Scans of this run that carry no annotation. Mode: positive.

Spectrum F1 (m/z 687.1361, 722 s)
{313.1973, 11}; {351.2239, 13}; {380.2509, 11}; {389.2460, 13}; {409.2646, 14}; {467.3073, 14}; {621.4147, 12}; {671.1254, 18}; {685.4362, 79}; {687.1388, 1000}

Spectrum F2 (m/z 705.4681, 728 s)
{99.0803, 28}; {423.2618, 33}; {649.4113, 25}; {686.8005, 60}; {687.1393, 70}; {690.1389, 27}; {690.4673, 53}; {690.8087, 37}; {703.4371, 25}; {705.4665, 1000}

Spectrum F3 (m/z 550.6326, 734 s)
{135.0040, 105}; {550.6326, 1000}

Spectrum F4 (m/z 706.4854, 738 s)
{135.0035, 16}; {380.2495, 18}; {409.2650, 17}; {438.2894, 16}; {563.3716, 18}; {686.1136, 15}; {690.1246, 34}; {690.7888, 17}; {703.5571, 19}; {706.4831, 1000}

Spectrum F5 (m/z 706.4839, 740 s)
{135.0006, 17}; {371.2503, 13}; {438.2923, 12}; {467.3030, 26}; {505.3351, 13}; {706.4845, 1000}

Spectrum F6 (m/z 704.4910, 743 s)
{117.0911, 725}; {380.2473, 595}; {409.2693, 794}; {447.2969, 794}; {467.3046, 1000}; {496.3225, 748}; {525.3538, 641}; {525.8505, 710}; {679.4711, 611}

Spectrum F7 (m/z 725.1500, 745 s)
{423.2699, 75}; {685.4490, 144}; {686.4413, 52}; {706.1513, 157}; {706.4903, 97}; {706.8203, 105}; {709.4694, 57}; {709.8232, 42}; {710.1561, 55}; {725.1485, 1000}

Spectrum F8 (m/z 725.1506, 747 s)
{423.2656, 32}; {452.7786, 31}; {685.4409, 61}; {686.4429, 47}; {706.1448, 49}; {706.4778, 57}; {706.8076, 68}; {707.1513, 83}; {709.8110, 35}; {725.1486, 1000}

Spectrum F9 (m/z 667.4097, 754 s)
{135.0025, 72}; {176.0662, 71}; {667.4052, 1000}

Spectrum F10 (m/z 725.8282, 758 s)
{389.2501, 35}; {685.4382, 65}; {686.4322, 42}; {709.4803, 41}; {725.8327, 1000}

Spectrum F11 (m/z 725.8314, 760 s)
{437.3864, 29}; {685.4470, 52}; {725.8295, 1000}

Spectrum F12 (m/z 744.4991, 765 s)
{135.0024, 57}; {725.8312, 166}; {726.1726, 73}; {726.5085, 55}; {728.8189, 63}; {744.4959, 1000}

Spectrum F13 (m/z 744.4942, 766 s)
{725.4907, 92}; {725.8285, 94}; {726.1673, 71}; {729.1515, 39}; {744.4939, 1000}

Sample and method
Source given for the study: food fermentation metagenome
Mass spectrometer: maXis
Preparation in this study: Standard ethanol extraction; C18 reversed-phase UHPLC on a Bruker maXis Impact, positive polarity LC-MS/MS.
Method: C18 RP-UHPLC, positive, maXis Impact
Food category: Cheese_NFS
Extract: ethanol
Material: gouda cheese
Data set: GFOP - Food - Plate7 cheese
